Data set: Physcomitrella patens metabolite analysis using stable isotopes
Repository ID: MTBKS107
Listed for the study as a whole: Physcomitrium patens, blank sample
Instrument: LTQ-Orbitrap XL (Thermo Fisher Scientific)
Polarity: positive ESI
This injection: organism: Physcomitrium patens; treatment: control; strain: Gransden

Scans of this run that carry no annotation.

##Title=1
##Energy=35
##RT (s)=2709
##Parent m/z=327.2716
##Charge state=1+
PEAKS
310.231   0.19; 309.116   1.00
297.089   0.03; 296.152   0.24
291.319   0.03; 280.995   0.02
249.171   0.09; 227.135   0.05
215.216   0.02; 213.240   0.05
157.112   0.03; 155.192   0.03
143.164   0.03; 128.976   0.03
97.084   0.02

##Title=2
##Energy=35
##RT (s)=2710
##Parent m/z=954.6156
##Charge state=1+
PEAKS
935.759   1.00; 920.417   0.20
918.126   0.09; 870.475   0.14
786.574   0.10; 775.287   0.11
768.950   0.16; 698.509   0.25
697.377   0.13; 671.743   0.19
661.232   0.12; 660.395   0.37
659.378   0.54; 613.482   0.50
595.880   0.18; 570.254   0.18
531.305   0.14; 451.040   0.09
430.048   0.44; 427.519   0.35
378.224   0.17; 363.328   0.10

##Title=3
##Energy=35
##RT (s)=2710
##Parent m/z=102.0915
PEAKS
90.359   0.15; 81.567   0.62
74.128   0.10; 60.137   1.00

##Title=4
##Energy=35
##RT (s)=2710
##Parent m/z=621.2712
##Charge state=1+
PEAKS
604.333   0.03; 603.136   0.16
594.342   0.03; 593.322   0.28
589.281   0.12; 562.324   0.11
561.303   1.00; 533.321   0.05
529.305   0.03; 487.232   0.02

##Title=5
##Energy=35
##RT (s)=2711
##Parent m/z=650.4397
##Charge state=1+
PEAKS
632.443   0.10; 631.646   0.11
604.418   0.06; 601.183   0.04
596.729   0.03; 594.282   0.07
590.469   0.03; 583.063   0.04
570.349   0.03; 549.816   0.03
538.447   0.04; 506.554   0.02
496.415   0.07; 478.288   0.02
465.362   0.06; 464.170   0.02
463.054   0.04; 418.088   0.05
362.263   0.04; 337.796   0.03
313.243   0.03; 184.168   1.00

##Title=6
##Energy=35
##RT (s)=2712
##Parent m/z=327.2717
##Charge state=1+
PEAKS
310.217   0.19; 309.225   1.00
308.328   0.08; 297.186   0.02
296.176   0.43; 291.245   0.04
281.278   0.03; 278.320   0.02
249.258   0.09; 227.129   0.04
215.171   0.02; 213.188   0.06
199.212   0.02; 169.067   0.03
157.087   0.03; 155.050   0.03
143.050   0.04; 141.133   0.02
129.145   0.04; 111.130   0.02

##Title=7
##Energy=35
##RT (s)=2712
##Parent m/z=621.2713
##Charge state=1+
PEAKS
604.331   0.05; 603.232   0.16
602.609   0.03; 594.427   0.03
593.352   0.29; 589.338   0.12
562.425   0.10; 561.296   1.00
533.383   0.06; 529.204   0.02

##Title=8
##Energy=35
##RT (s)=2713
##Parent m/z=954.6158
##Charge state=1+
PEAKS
937.963   0.18; 936.838   0.19
908.023   0.29; 895.789   0.15
890.449   0.17; 878.959   0.19
791.772   0.33; 773.666   0.16
738.584   0.13; 720.977   0.14
716.342   0.16; 697.107   0.46
659.388   1.00; 614.243   0.34
613.393   0.95; 601.597   0.19
529.534   0.15; 525.273   0.14
497.433   0.21; 474.384   0.22
355.152   0.27; 341.005   0.17

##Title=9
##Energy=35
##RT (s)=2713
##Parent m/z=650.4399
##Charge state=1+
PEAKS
634.189   0.04; 633.229   0.04
632.400   0.11; 631.636   0.25
619.371   0.08; 614.356   0.05
607.529   0.06; 606.917   0.05
573.488   0.03; 557.461   0.05
526.625   0.06; 520.357   0.04
506.410   0.05; 496.313   0.05
494.402   0.03; 482.155   0.03
478.460   0.05; 394.245   0.05
366.850   0.04; 361.719   0.04
282.919   0.04; 184.104   1.00

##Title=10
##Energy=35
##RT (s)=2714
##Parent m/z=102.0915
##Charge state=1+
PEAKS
90.374   0.14; 81.667   0.84
74.205   0.13; 60.145   1.00

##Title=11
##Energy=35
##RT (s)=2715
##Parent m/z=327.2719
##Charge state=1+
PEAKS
310.239   0.17; 309.182   1.00
307.318   0.02; 297.134   0.02
296.229   0.54; 281.154   0.05
267.102   0.02; 249.287   0.08
233.232   0.03; 227.094   0.07
213.105   0.07; 185.043   0.03
157.148   0.03; 155.138   0.04
143.160   0.04; 141.028   0.02
129.143   0.03; 111.119   0.03

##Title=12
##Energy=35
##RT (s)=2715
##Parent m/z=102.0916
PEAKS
90.315   0.18; 81.672   0.88
74.219   0.14; 60.107   1.00

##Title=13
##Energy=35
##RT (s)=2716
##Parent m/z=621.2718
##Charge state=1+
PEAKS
604.235   0.04; 603.215   0.12
594.312   0.04; 593.320   0.29
590.357   0.02; 589.234   0.12
562.368   0.11; 561.332   1.00
533.359   0.07; 529.239   0.02
487.266   0.02

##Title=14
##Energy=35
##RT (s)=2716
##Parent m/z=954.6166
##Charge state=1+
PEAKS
935.643   1.00; 897.779   0.12
896.432   0.07; 892.105   0.10
839.615   0.08; 838.983   0.10
837.635   0.13; 823.312   0.08
757.138   0.20; 731.680   0.11
699.332   0.13; 698.344   0.27
697.606   0.23; 682.447   0.15
659.496   0.38; 613.571   0.66
595.594   0.08; 569.333   0.08
514.394   0.14; 511.553   0.15
437.335   0.07; 431.971   0.12

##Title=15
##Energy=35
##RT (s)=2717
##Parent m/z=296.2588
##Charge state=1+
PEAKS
279.344   1.00; 261.269   0.21
198.208   0.04; 195.232   0.05
141.142   0.09; 121.163   0.11

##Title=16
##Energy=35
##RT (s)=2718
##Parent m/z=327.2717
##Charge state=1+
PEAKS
310.256   0.22; 309.227   1.00
307.246   0.03; 297.290   0.03
296.216   0.64; 291.222   0.05
281.220   0.03; 250.291   0.02
249.248   0.08; 227.205   0.06
213.063   0.08; 211.196   0.02
199.165   0.03; 183.196   0.03
157.202   0.02; 143.111   0.04
123.145   0.02

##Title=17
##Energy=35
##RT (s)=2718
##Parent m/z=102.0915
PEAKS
98.997   1.00; 61.091   0.42
56.068   0.26

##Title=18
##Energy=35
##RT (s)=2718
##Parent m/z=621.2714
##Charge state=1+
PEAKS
604.240   0.02; 603.197   0.09
594.380   0.04; 593.281   0.28
589.284   0.11; 562.309   0.10
561.282   1.00; 533.308   0.04
529.288   0.03; 487.357   0.02

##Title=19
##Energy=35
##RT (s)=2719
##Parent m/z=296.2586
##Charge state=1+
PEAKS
279.243   1.00; 261.227   0.16
251.135   0.02; 243.227   0.06
141.062   0.08; 121.131   0.10

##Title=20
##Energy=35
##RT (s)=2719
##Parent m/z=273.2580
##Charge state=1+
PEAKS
254.881   0.28; 252.300   0.07
244.784   0.02; 226.790   0.02
217.247   0.53; 215.046   0.04
203.212   0.43; 191.174   0.09
177.170   0.37; 175.064   0.12
163.171   0.88; 151.088   0.05
149.101   1.00; 135.134   0.20
121.115   0.11

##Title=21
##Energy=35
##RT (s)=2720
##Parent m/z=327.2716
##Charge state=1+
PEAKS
310.209   0.19; 309.159   1.00
307.288   0.03; 296.163   0.41
291.358   0.04; 281.153   0.03
249.276   0.09; 226.963   0.05
213.093   0.07; 169.048   0.02
154.903   0.04; 143.119   0.04
141.122   0.02; 129.025   0.07

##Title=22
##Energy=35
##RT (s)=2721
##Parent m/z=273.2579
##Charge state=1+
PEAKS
256.050   0.04; 254.972   0.15
252.263   0.03; 245.110   0.02
232.087   0.02; 217.156   0.54
189.232   0.27; 177.200   0.47
175.133   0.20; 163.149   1.00
161.211   0.06; 154.120   0.03
146.993   0.03; 123.113   0.17
121.081   0.11; 105.117   0.05
95.060   0.12

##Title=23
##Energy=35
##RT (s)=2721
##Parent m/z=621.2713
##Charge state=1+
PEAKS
603.319   0.04; 594.335   0.03
593.352   0.27; 589.244   0.10
562.342   0.10; 561.307   1.00
533.282   0.06; 487.308   0.02

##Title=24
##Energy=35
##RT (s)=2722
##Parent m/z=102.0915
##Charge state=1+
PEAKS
90.459   0.20; 81.566   0.82
74.182   0.13; 60.131   1.00

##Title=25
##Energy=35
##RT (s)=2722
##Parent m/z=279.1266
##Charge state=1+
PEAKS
264.894   0.03; 263.102   0.50
262.017   0.04; 261.145   0.31
252.984   0.22; 243.241   0.07
239.004   0.03; 237.234   0.05
235.039   1.00; 222.773   0.03
221.094   0.47; 210.878   0.04
209.161   0.15; 207.098   0.22
201.185   0.03; 195.097   0.03
193.029   0.75; 173.205   0.02
161.195   0.02; 149.097   0.04
141.039   0.06; 137.174   0.03

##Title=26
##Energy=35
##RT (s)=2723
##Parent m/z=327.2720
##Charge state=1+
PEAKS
310.206   0.20; 309.228   1.00
296.165   0.51; 291.195   0.05
281.069   0.04; 249.225   0.10
227.160   0.07; 213.153   0.08
169.186   0.02; 157.043   0.03
155.146   0.02; 153.081   0.02
111.135   0.03

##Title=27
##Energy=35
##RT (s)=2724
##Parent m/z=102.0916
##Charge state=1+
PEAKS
90.492   0.12; 89.873   0.04
81.684   0.68; 74.136   0.17
60.164   1.00

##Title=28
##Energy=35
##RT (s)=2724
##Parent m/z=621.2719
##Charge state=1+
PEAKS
603.197   0.04; 594.410   0.03
593.351   0.25; 592.737   0.02
589.262   0.08; 562.267   0.11
561.321   1.00; 533.297   0.06
529.258   0.02

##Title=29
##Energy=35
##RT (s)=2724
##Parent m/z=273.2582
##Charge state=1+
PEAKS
260.176   0.02; 256.114   0.04
255.170   0.13; 245.278   0.07
227.131   0.04; 217.254   0.81
203.259   0.67; 191.152   0.07
189.227   0.30; 187.110   0.02
175.127   0.12; 173.226   0.02
163.145   1.00; 161.144   0.06
147.116   0.03; 137.130   0.09
93.127   0.04

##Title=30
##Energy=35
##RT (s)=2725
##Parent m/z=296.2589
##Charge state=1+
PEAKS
279.212   1.00; 261.228   0.12
170.134   0.07; 141.084   0.03

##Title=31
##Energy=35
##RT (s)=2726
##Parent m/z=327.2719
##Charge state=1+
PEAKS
310.194   0.19; 309.166   1.00
307.199   0.03; 296.163   0.89
291.320   0.04; 281.165   0.04
249.214   0.09; 227.086   0.06
213.163   0.06; 199.227   0.03
155.161   0.02; 143.086   0.05
129.045   0.04; 111.105   0.02

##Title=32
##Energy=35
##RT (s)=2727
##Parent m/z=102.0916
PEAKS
90.284   0.11; 81.697   0.54
74.160   0.12; 61.180   0.04
60.134   1.00

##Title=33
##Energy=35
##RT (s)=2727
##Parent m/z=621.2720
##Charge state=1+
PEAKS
603.040   0.02; 594.385   0.03
593.290   0.28; 589.234   0.10
562.437   0.10; 561.304   1.00
533.336   0.05; 529.088   0.02
487.322   0.02

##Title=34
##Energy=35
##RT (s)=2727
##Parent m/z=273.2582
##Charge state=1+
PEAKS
255.158   0.20; 244.936   0.06
231.045   0.13; 227.224   0.04
217.248   0.61; 203.261   0.72
191.180   0.14; 189.179   0.37
187.192   0.03; 185.088   0.03
177.169   0.56; 173.110   0.02
165.107   0.05; 161.211   0.08
149.180   1.00; 147.137   0.07
132.144   0.02; 93.113   0.06

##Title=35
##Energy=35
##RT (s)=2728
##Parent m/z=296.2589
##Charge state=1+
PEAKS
279.293   1.00; 243.207   0.06
170.149   0.09

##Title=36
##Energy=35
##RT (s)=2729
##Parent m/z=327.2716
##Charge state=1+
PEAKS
310.273   0.19; 309.161   1.00
296.162   0.64; 291.276   0.03
281.080   0.04; 249.134   0.11
227.132   0.05; 213.138   0.06
199.152   0.03; 169.123   0.02
155.097   0.02; 143.109   0.03
129.082   0.04

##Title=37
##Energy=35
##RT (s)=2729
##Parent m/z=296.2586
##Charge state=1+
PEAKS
279.200   1.00; 261.245   0.09
243.300   0.05; 170.203   0.09

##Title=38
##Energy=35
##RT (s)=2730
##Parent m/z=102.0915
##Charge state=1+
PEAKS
99.065   0.57; 89.956   1.00
84.066   0.53; 73.036   0.08
69.903   0.16

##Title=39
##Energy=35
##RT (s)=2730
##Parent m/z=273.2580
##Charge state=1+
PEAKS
258.300   0.04; 255.057   0.14
245.034   0.04; 237.282   0.04
231.253   0.14; 217.252   0.60
215.117   0.02; 213.165   0.03
201.201   0.02; 199.116   0.02
189.142   0.26; 175.220   0.11
163.181   1.00; 161.198   0.09
149.067   0.86; 147.097   0.05
135.117   0.27

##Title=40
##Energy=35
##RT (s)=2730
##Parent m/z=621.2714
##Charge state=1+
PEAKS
594.365   0.03; 593.300   0.26
589.298   0.09; 562.322   0.10
561.244   1.00; 533.352   0.06

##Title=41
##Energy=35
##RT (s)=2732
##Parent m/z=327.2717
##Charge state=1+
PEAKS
310.237   0.18; 309.158   1.00
297.253   0.02; 296.264   0.74
281.246   0.02; 249.259   0.08
227.034   0.05; 213.065   0.08
199.069   0.02; 171.166   0.03
169.174   0.03; 157.184   0.02
155.080   0.03; 143.142   0.04
129.125   0.05; 111.150   0.03

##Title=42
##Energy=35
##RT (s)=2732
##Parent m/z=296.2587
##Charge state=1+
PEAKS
279.245   1.00; 261.310   0.11

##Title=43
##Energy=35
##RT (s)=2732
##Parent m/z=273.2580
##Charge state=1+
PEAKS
261.224   0.13; 258.902   0.02
256.083   0.03; 255.166   0.50
232.111   0.02; 231.216   0.10
229.115   0.03; 226.912   0.03
217.211   1.00; 203.176   0.82
200.949   0.03; 193.179   0.03
179.053   0.02; 177.088   0.75
167.110   0.03; 166.060   0.02
165.110   0.09; 151.199   0.11
147.152   0.13; 135.098   0.43
109.149   0.28

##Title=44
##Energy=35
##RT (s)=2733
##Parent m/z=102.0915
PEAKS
90.410   0.14; 81.620   0.65
74.061   0.12; 61.077   0.02
60.107   1.00

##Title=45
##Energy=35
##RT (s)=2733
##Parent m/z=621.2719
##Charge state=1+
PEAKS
594.412   0.03; 593.285   0.27
589.243   0.09; 562.345   0.11
561.256   1.00; 533.348   0.06

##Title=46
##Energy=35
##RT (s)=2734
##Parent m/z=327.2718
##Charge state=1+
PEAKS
310.191   0.20; 309.125   1.00
307.151   0.04; 296.174   0.56
291.119   0.04; 281.138   0.04
249.267   0.08; 227.208   0.04
213.179   0.07; 199.163   0.02
169.192   0.03; 157.194   0.02
155.151   0.03; 140.984   0.02
129.152   0.05

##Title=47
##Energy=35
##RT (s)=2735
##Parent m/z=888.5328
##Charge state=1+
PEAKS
870.646   1.00; 856.260   0.65
844.934   0.51; 810.767   0.50
806.244   0.63; 798.271   0.42
788.388   0.50; 778.540   0.53
725.424   0.42; 708.789   0.94
665.386   0.64; 646.185   0.84
608.589   0.70; 583.506   0.44
559.340   0.43; 546.187   0.33
528.128   0.45; 519.632   0.77
497.559   0.48; 451.496   0.36
334.818   0.43; 279.256   0.44

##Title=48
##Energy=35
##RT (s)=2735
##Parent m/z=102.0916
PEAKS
99.050   0.89; 85.090   0.82
84.053   1.00

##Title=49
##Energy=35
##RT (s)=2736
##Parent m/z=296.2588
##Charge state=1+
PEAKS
279.273   1.00; 278.247   0.20
260.766   0.03; 170.205   0.12
153.118   0.02; 152.197   0.02

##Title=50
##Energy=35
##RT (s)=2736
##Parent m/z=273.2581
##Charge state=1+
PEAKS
255.008   0.26; 245.154   0.04
231.274   0.15; 227.213   0.03
217.171   0.75; 215.276   0.03
203.229   0.45; 191.163   0.04
189.224   0.29; 186.862   0.02
177.139   0.39; 175.203   0.15
163.143   1.00; 155.159   0.05
149.171   0.80; 147.161   0.08
121.135   0.08; 109.132   0.21

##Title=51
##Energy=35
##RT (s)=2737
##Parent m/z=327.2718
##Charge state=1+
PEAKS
310.260   0.22; 309.220   1.00
307.367   0.04; 296.159   0.40
292.207   0.02; 291.159   0.07
281.245   0.03; 267.191   0.02
249.128   0.13; 227.137   0.08
213.193   0.08; 169.209   0.03
155.191   0.03; 129.064   0.05

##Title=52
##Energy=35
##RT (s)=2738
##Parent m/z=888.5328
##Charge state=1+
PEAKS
870.573   0.67; 869.486   0.63
857.869   0.41; 824.828   0.35
823.595   0.43; 817.443   0.78
798.608   0.37; 773.591   0.34
767.160   0.42; 743.335   0.54
717.631   0.70; 714.312   0.31
693.322   0.65; 673.334   0.26
659.458   0.39; 585.473   0.45
553.692   0.32; 542.749   0.48
521.225   1.00; 392.251   0.22
359.123   0.28; 282.968   0.25

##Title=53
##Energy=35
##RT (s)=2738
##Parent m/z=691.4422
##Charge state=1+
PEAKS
673.482   0.06; 655.366   0.04
637.389   0.03; 529.499   1.00
527.426   0.02; 511.402   0.05

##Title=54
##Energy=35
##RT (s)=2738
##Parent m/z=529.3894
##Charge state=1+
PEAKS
511.331   1.00; 501.298   0.04
493.445   0.05; 483.273   0.04
473.455   0.04; 471.354   0.02
469.313   0.03; 455.301   0.14
437.373   1.00; 431.490   0.04
419.321   0.22; 417.226   0.03
413.444   0.04; 409.282   0.03
395.402   0.03; 353.216   0.02
349.343   0.03; 339.407   0.04
326.854   0.03; 325.307   0.04
295.253   0.03; 267.325   0.03

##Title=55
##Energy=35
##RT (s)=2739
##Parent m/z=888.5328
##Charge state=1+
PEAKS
871.195   0.87; 870.515   0.55
844.777   0.31; 826.378   0.44
768.303   0.53; 678.536   0.35
647.482   0.53; 609.184   0.83
585.534   0.32; 580.307   0.56
555.205   0.36; 550.422   0.81
511.466   0.39; 501.430   0.49
467.451   0.50; 461.562   0.29
431.257   0.60; 393.925   0.30
371.351   0.65; 334.892   0.43
333.248   1.00; 270.922   0.29

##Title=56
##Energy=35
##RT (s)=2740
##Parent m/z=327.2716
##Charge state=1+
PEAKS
310.163   0.20; 309.132   1.00
307.353   0.02; 296.199   0.16
291.309   0.04; 281.178   0.03
247.299   0.02; 227.101   0.05
213.133   0.08; 171.042   0.03
157.035   0.02; 155.177   0.03
143.090   0.03; 141.117   0.02
129.110   0.05; 111.106   0.03

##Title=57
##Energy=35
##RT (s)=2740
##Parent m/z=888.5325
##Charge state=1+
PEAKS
870.448   0.32; 869.562   1.00
855.424   0.25; 852.563   0.18
834.966   0.16; 831.359   0.19
820.069   0.21; 813.453   0.20
811.507   0.19; 810.509   0.19
809.388   0.28; 802.478   0.29
747.706   0.15; 657.378   0.25
647.470   0.20; 646.642   0.20
592.292   0.19; 547.515   0.41
543.155   0.19; 515.268   0.21
491.204   0.18; 490.244   0.18

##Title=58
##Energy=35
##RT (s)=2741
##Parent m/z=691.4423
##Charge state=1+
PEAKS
673.474   0.09; 655.361   0.04
637.475   0.02; 529.480   1.00
527.429   0.04; 511.445   0.07

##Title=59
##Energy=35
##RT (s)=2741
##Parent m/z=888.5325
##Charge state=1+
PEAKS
871.148   0.69; 842.511   0.25
834.797   0.42; 827.575   0.54
809.370   0.45; 803.652   0.31
790.676   0.91; 788.094   0.67
773.608   0.56; 767.730   0.29
756.668   0.24; 741.595   1.00
720.207   0.71; 659.426   0.37
647.433   0.41; 533.202   0.32
519.323   0.38; 507.488   0.46
447.545   0.35; 418.070   0.25
411.106   0.22; 375.417   0.38

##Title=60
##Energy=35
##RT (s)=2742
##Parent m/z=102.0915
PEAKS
90.981   0.30; 85.991   0.27
85.098   1.00; 57.089   0.46
